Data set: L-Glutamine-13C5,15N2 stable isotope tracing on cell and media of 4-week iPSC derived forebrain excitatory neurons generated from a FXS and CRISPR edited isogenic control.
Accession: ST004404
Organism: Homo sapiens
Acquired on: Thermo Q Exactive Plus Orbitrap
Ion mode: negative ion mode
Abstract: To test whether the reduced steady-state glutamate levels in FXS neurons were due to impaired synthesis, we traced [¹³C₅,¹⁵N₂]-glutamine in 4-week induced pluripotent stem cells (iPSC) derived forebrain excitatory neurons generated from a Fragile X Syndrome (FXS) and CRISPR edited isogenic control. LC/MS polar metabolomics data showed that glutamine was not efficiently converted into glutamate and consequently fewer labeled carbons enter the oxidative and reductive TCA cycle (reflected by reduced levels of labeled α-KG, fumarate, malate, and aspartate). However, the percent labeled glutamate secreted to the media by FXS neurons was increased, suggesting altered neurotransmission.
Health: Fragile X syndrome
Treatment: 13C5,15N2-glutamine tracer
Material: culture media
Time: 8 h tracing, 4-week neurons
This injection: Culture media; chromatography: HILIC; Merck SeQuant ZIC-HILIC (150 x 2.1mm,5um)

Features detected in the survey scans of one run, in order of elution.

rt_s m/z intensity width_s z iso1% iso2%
170 236.094 1.6e5 9 - - -
171 89.013 1.3e6 12 - - -
171 135.030 1.2e6 10 - - -
171 165.077 1.2e6 12 - - -
171 174.067 1.1e6 12 - - -
171 191.057 1.1e6 12 - - -
171 147.030 1.0e6 10 - - -
171 158.035 9.5e5 12 - - -
171 104.024 9.5e5 7 - - -
171 169.051 9.0e5 12 - - -
171 164.082 8.8e5 10 - - -
171 118.004 8.7e5 7 - - -
171 200.057 8.5e5 10 - - -
171 98.035 8.4e5 9 - - -
171 179.057 7.5e5 10 - - -
171 185.046 7.2e5 10 - - -
171 205.073 7.1e5 12 - - -
171 162.030 6.8e5 12 - - -
171 193.073 6.8e5 10 - - -
171 176.057 6.8e5 12 - - -
171 203.057 6.5e5 10 - - -
171 144.019 6.3e5 10 - - -
171 79.029 6.3e5 7 - - -
171 115.029 6.3e5 12 - - -
171 182.047 5.8e5 12 - - -
171 119.035 5.0e5 9 - - -
171 153.030 4.6e5 12 - - -
171 93.045 4.6e5 9 - - -
171 219.089 4.5e5 9 - - -
171 95.060 4.4e5 12 - - -
171 154.061 4.1e5 10 - - -
171 192.077 3.4e5 10 - - -
171 178.073 3.2e5 12 - - -
171 215.068 3.1e5 12 - - -
171 139.061 2.9e5 7 - - -
171 215.105 2.7e5 9 - - -
171 152.082 2.6e5 10 - - -
171 201.041 1.9e5 12 - - -
171 84.044 1.8e5 10 - - -
171 181.072 1.7e5 16 - - -
